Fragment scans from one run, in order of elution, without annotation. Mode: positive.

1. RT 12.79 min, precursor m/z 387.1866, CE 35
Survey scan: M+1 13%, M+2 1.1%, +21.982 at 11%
strong (>30%): 146.9618 370.2661 129.9956 369.2142 128.9658
medium (5-30%): 324.0674 371.2397 241.0310 325.2914 351.3159 148.0522 258.2890 131.0753 352.2390

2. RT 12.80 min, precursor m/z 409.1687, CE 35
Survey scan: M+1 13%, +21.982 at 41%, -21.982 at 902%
strong (>30%): 281.1685
medium (5-30%): 391.2274 151.0022 263.0964 399.8220
weak (<5%): 169.0547 392.2815 235.1525 373.2704 151.8487

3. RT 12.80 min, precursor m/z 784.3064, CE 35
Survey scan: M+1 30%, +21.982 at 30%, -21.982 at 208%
strong (>30%): 766.4116 655.3655
medium (5-30%): 767.5212 637.3762 609.3286 638.3345
weak (<5%): 749.3412 593.3420 619.2973 748.3148 526.4495 740.4852 620.3351 722.3857

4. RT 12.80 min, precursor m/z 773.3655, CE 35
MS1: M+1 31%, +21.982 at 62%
strong (>30%): 387.2645
medium (5-30%): 431.4440
weak (<5%): 737.2603 715.4489 723.9398 409.3347 755.4130 453.2988 386.2088 467.1835 756.3311 551.9643 388.2507 729.3360

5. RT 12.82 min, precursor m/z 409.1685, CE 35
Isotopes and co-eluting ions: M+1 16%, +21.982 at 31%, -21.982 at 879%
strong (>30%): 281.0831
medium (5-30%): 391.2784 151.0365 263.1417 399.9111
weak (<5%): 169.0435 235.1801 392.3052 152.0155 373.2793

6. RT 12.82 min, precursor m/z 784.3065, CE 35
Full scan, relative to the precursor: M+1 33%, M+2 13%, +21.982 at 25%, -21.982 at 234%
strong (>30%): 766.3801 655.3738
medium (5-30%): 767.4118 637.3654 749.5034 638.3860
weak (<5%): 609.4412 593.4537 722.5474 740.5472 748.8175 591.4969 527.2978 656.3798

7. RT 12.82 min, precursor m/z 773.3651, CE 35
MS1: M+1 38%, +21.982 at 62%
strong (>30%): 387.2643
medium (5-30%): 431.3127 755.4436
weak (<5%): 737.3611 453.1823 409.3429 715.3774 754.3643 571.2899 756.6974 711.7048 644.3990 639.9514 302.2224

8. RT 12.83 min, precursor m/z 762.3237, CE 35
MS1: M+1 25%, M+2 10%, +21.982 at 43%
strong (>30%): 727.3710 598.3724 745.3240 597.3572
medium (5-30%): 744.3098 726.3876 496.2401 616.4360 497.2206 709.2812 580.2740 615.3707 728.3876 368.0500

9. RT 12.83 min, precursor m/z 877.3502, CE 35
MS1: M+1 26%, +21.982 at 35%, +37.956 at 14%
strong (>30%): 708.2844 744.3467 726.2802 841.3714 597.3539 579.3030
medium (5-30%): 496.2502 859.3453 620.3608 615.2875 727.3472 709.3375 842.4265 602.3107

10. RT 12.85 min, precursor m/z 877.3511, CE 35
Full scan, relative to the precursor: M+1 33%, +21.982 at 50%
strong (>30%): 708.2329 744.3151 726.3276 597.3478 841.3638 579.3084
medium (5-30%): 859.4213 496.2198 620.2582 615.3766 368.2261 727.3593 860.3486 602.4628

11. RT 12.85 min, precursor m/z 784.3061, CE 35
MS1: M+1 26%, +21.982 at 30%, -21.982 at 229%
strong (>30%): 766.4249 655.4102
medium (5-30%): 637.3635 767.4144 638.3686 609.4413
weak (<5%): 749.5095 748.4985 722.4749 619.3726 740.3989 593.2746 508.3361 565.5316

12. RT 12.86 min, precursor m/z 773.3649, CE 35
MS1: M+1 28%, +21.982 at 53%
strong (>30%): 387.2637
medium (5-30%): 431.2812
weak (<5%): 724.2415 736.8432 323.1791 658.0368 755.2474 634.8675 675.1890 729.6320 756.2269 409.3278 764.1218 747.7753

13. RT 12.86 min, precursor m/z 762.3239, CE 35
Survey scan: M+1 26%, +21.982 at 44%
strong (>30%): 727.3502 745.3662 598.3604 744.3248 726.3950 597.3162
medium (5-30%): 616.2709 496.3718 615.2333 709.3914 579.3127 497.3459 580.3269 368.1675

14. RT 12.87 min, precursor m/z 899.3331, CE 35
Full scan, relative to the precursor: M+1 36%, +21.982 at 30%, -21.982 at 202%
strong (>30%): 881.4144
medium (5-30%): 766.4224 784.5148 770.4113 753.4508 882.4976
weak (<5%): 748.4020 864.5118 752.4673 637.4084 738.5017 863.4022 837.5078 855.5564

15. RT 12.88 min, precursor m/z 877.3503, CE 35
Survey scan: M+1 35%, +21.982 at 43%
strong (>30%): 708.3346 744.3592 726.3895 841.4329 597.3854
medium (5-30%): 859.3570 579.3425 496.2348 620.3074 727.4050 615.4758 709.3605 842.5099 602.4574

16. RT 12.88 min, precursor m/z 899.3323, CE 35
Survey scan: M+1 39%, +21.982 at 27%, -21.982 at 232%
strong (>30%): 881.4291
medium (5-30%): 766.3928 784.4843 882.5915 770.5480 864.4099 748.3146 753.3813 752.4432
weak (<5%): 637.2446 738.4791 863.3870 855.4688 655.3654

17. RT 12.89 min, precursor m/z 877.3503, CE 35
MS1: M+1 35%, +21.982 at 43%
strong (>30%): 708.2586 744.3311 726.3134 709.3232 597.3350 841.3801 727.3033 579.2996 496.2867 859.3384
medium (5-30%): 745.4071 620.2996 842.4360 598.3293

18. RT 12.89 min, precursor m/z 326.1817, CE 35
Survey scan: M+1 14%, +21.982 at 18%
strong (>30%): 156.0941 308.1956 291.2899
medium (5-30%): 110.0511 317.2293 290.3459 269.2028
weak (<5%): 270.1048

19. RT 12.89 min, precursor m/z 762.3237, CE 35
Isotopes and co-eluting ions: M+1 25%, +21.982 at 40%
strong (>30%): 727.3942 598.3369 745.3441 726.4559 597.3245 744.3868
medium (5-30%): 497.3325 616.3759 496.2723 709.4113 615.2635 728.4125 580.3862 514.3909

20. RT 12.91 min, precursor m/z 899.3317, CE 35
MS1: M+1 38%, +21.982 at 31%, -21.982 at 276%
strong (>30%): 881.4079
medium (5-30%): 766.4159 784.5039 770.4963 882.4973 753.3889 748.3892
weak (<5%): 752.5507 863.6393 738.4171 637.3926 864.5269 837.5087 655.3611

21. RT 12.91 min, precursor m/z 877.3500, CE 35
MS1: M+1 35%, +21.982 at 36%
strong (>30%): 708.2607 709.3124 744.3804 727.3433 726.3475 597.3578 842.3934 745.4850 496.2687 579.3768 841.4528 859.4365 598.4202
medium (5-30%): 860.4268

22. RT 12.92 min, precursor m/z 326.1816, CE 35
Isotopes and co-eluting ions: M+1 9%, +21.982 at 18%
strong (>30%): 155.9888 308.1914 291.3046
medium (5-30%): 316.8901 110.0178
weak (<5%): 317.6689 269.2516 215.0756

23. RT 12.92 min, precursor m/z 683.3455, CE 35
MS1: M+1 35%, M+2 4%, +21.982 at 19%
strong (>30%): 546.3719 665.4410 554.4211 528.3985
medium (5-30%): 666.4871 415.2067 417.4490 425.4207 648.4664 647.6882 500.4180
weak (<5%): 536.4821 529.3564 510.3560

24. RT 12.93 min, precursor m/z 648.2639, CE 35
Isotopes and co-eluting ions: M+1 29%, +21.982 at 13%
strong (>30%): 584.3858 631.3644 567.4747 483.3472 630.2702
medium (5-30%): 465.4390 280.2645 566.5584 613.3839 549.3534 466.3640 438.3151 595.3712 618.5591

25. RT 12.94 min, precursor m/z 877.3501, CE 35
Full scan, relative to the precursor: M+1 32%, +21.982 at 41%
strong (>30%): 708.2675 744.3125 726.3218 709.3201 597.3470 841.4172 496.2242
medium (5-30%): 727.3058 579.2999 859.3399 745.4514 860.3669 598.3282 842.4263

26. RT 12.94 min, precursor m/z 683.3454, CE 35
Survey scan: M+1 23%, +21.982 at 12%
strong (>30%): 546.4127 665.4377 554.3986
medium (5-30%): 528.3580 666.4037 417.2548 425.4678 415.3772 648.3904
weak (<5%): 500.3508 397.3569 433.3469 288.2004 536.3932

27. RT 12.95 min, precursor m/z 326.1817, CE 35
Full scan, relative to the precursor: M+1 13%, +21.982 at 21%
strong (>30%): 156.0588 308.1345
medium (5-30%): 291.1499 316.9097 109.9630
weak (<5%): 269.2606 268.1973

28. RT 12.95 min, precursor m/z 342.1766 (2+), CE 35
strong (>30%): 333.3440
weak (<5%): 528.2795 277.7864 510.3716 324.3730 156.0995

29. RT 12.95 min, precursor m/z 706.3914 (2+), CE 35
strong (>30%): 642.6228 1146.6827 1039.7542
medium (5-30%): 687.4482 1147.7766 633.3728 373.2071 1040.8063 568.5245 688.4526 697.8264 574.2072 634.0792 231.1261

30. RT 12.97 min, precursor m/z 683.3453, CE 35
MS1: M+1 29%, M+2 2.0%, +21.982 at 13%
strong (>30%): 546.4037 665.4340 554.4091 528.4896
medium (5-30%): 666.4690 415.2634 417.3373 648.3766 425.2966
weak (<5%): 500.4124 527.8674 536.4913 529.5414 398.3198

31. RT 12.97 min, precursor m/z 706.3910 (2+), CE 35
strong (>30%): 642.6362 1146.6536 1039.7327 633.6752
medium (5-30%): 687.4663 1147.8521 373.2638 688.4847 568.5070 1040.7893 697.7631 808.5251 574.1837 231.1143

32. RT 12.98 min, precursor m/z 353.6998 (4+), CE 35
strong (>30%): 422.4703 345.1421
medium (5-30%): 379.8259 416.7209 338.1345
weak (<5%): 340.8002 413.1662 148.1182 317.1662 568.8160 385.5051 374.0780 342.0081 569.5654

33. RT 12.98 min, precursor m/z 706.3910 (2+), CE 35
strong (>30%): 642.5079 643.1202 1146.7034 633.6847 1039.7300 1147.6885
medium (5-30%): 373.2521 1040.7169 697.8080 574.0391 633.0545 688.3901 231.1638 808.4935

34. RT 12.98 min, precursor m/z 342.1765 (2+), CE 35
strong (>30%): 333.3112
weak (<5%): 528.2973 510.3795 277.7578 324.2023

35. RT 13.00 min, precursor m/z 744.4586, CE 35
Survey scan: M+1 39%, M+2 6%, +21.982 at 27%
strong (>30%): 597.4459
medium (5-30%): 579.5009 484.3069 727.4844 389.2593 726.4647 517.4591 580.4276 356.1833
weak (<5%): 338.3484 339.2650 561.4654 449.2140 709.5248

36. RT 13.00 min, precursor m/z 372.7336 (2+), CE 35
strong (>30%): 364.1516 517.4213 316.3655 597.4351 631.4202 355.4138
medium (5-30%): 642.4706 518.5450 364.9575 228.0638 299.2329 389.2267 632.4291 614.4669

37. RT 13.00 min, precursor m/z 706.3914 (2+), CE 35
strong (>30%): 642.5737 1146.7073 633.5917 1039.7653
medium (5-30%): 1147.7474 687.4772 373.2474 688.6644 1040.6890 231.1648 697.6934 573.8948 568.4948 808.5284

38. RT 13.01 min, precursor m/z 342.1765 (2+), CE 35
strong (>30%): 333.3238
weak (<5%): 510.4349 528.2863 277.8284 324.1541 155.9876

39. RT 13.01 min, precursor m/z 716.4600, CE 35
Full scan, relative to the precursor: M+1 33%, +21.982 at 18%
strong (>30%): 483.5172 570.4863 475.4506 698.4760 699.4645 465.5352 402.3975
medium (5-30%): 370.4075 681.4698 552.5118 242.1841 457.5579 297.2040 442.2790

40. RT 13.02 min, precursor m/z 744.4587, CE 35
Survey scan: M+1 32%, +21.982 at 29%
strong (>30%): 597.4366 579.5017
medium (5-30%): 484.3367 727.5493 389.3482 517.4535 726.5496 356.2635 467.4783 580.5250 338.2994
weak (<5%): 466.4142 709.2274 339.3342

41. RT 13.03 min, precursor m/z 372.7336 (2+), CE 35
strong (>30%): 364.0840 517.4056 316.3899 631.4693 597.5312
medium (5-30%): 355.1956 642.4248 518.5119 364.9260 355.8995 308.0329 389.3647 579.5660 228.0462

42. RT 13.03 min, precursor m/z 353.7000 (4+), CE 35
strong (>30%): 422.4867 345.1384
medium (5-30%): 379.7582 416.8249 338.1658
weak (<5%): 317.1307 413.2037 147.9417 385.4171 340.8454 342.0031 568.9952 259.1134 345.9567

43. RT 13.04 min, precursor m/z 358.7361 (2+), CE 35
strong (>30%): 350.0560 475.3019
medium (5-30%): 341.4320 570.4337 603.4502 476.3888 350.8713 129.0800 501.3306 234.0447 302.2167 483.5751 242.1634 478.7072

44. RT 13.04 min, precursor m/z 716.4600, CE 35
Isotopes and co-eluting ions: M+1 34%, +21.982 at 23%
strong (>30%): 483.4902 570.5642 475.4402 699.5641 698.4834
medium (5-30%): 402.3668 370.2087 552.4194 224.1414 297.1904 457.4016 618.2922 357.3120 337.4077

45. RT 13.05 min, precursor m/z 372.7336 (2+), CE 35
strong (>30%): 364.1414 517.3439 316.2109 631.4598
medium (5-30%): 597.4952 355.2201 642.4350 518.4300 228.0545 389.3337 356.0125 316.8646 579.5388 308.2264

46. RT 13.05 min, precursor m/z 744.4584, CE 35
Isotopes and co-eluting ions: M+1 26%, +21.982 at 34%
strong (>30%): 597.5461 579.4808
medium (5-30%): 484.3713 727.5623 726.5455 389.2964 517.4236 580.4965 467.3796 356.3524 466.5059 338.2858
weak (<5%): 562.5652 339.3628

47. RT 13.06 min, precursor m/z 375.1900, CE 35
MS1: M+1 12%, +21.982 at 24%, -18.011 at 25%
strong (>30%): 147.0119 357.2126
medium (5-30%): 129.9211 228.9755 358.2928 276.1577 356.4186 258.1302 277.1772 317.7969
weak (<5%): 366.3069 240.1904 359.4327 331.7900

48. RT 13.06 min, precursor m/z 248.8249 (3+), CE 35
strong (>30%): 316.3650
medium (5-30%): 243.0010 307.5927 298.9686 227.5867 233.6625 308.2741
weak (<5%): 236.9086 85.9388 290.5507 299.7769 308.8896 313.5020 364.3329

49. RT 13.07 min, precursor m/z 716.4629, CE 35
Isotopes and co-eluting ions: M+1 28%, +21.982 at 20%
strong (>30%): 483.5141 475.3373 570.4814 402.3515 699.5524 465.5371 698.5942
medium (5-30%): 552.6286 697.9350 297.3110 242.1800 457.4394 667.4701 680.3287

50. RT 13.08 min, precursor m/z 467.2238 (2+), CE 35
strong (>30%): 380.3978 458.4499
medium (5-30%): 622.5142 371.5329 312.0218 449.5693 284.1352
weak (<5%): 623.3948 769.4534 595.5205 650.4623

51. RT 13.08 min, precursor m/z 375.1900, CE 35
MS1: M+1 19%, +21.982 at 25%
strong (>30%): 146.9348 357.1935
medium (5-30%): 129.9714 229.0617 276.1759 358.1817 277.1684 257.8756
weak (<5%): 339.1567 201.1132 335.7582 329.1918 344.8880 175.1013

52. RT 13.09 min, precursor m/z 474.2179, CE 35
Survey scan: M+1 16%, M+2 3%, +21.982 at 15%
strong (>30%): 456.3316 337.1698
medium (5-30%): 355.2427 438.2503 319.2424 373.3210 392.6796 457.3584 412.3976 226.1434 464.8316 248.2476
weak (<5%): 342.3051 341.2114

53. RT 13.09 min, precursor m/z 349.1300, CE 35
strong (>30%): 175.0462
medium (5-30%): 342.3275
weak (<5%): 158.0134 157.0606 211.1443 331.2962 326.8329 115.9382 333.0848

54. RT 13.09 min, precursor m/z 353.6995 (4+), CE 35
strong (>30%): 422.5028 345.2129
medium (5-30%): 379.8209 338.1479 416.7643 317.0389 569.2640 340.9215 341.7953 324.2479
weak (<5%): 413.1664 344.5770 147.9889 310.1253

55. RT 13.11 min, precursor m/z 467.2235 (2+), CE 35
strong (>30%): 380.4352 458.4196
medium (5-30%): 622.4880 371.4963 312.0897 284.1638
weak (<5%): 449.6608 769.4283 650.4125 623.4053 632.4738 595.5540 294.0886 784.3625

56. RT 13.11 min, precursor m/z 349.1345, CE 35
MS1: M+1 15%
strong (>30%): 175.0353
medium (5-30%): 342.2381
weak (<5%): 157.9889 156.9816 331.1672 333.0327 211.0413 332.2971

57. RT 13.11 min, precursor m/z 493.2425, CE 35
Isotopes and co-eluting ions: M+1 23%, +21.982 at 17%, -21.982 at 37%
strong (>30%): 476.3672 347.1508 475.2605 365.1173
medium (5-30%): 215.9936 458.2163 243.1311 344.3045 348.1920 226.2164 327.1603 187.9922 326.2141 308.2855

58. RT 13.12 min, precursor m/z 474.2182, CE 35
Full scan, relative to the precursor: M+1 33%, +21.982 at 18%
strong (>30%): 456.2757 337.1566
medium (5-30%): 355.2097 319.1643 438.2801 457.3752 373.2551 248.1035 226.1416
weak (<5%): 464.8111 394.3583 412.3925 392.8532 420.2795

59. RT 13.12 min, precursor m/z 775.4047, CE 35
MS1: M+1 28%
strong (>30%): 757.4818 638.3858 620.4133 603.4124 647.4822
medium (5-30%): 758.4367 602.3616 739.5533 447.2033 567.4530 492.3779 585.3215 440.3389 541.4489

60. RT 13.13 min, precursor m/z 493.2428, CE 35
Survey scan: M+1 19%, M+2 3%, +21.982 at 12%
strong (>30%): 475.2767 347.1602 476.2998 215.9887
medium (5-30%): 365.1134 243.2352 458.2997 348.0980 344.2565 226.1954 327.1603 330.1175 457.3546 188.0804

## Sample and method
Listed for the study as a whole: food metagenome, blank sample
Acquired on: LTQ-FT (Thermo Fisher Scientific)
Sample: food: Cheeses (processed); organism: food metagenome
Project: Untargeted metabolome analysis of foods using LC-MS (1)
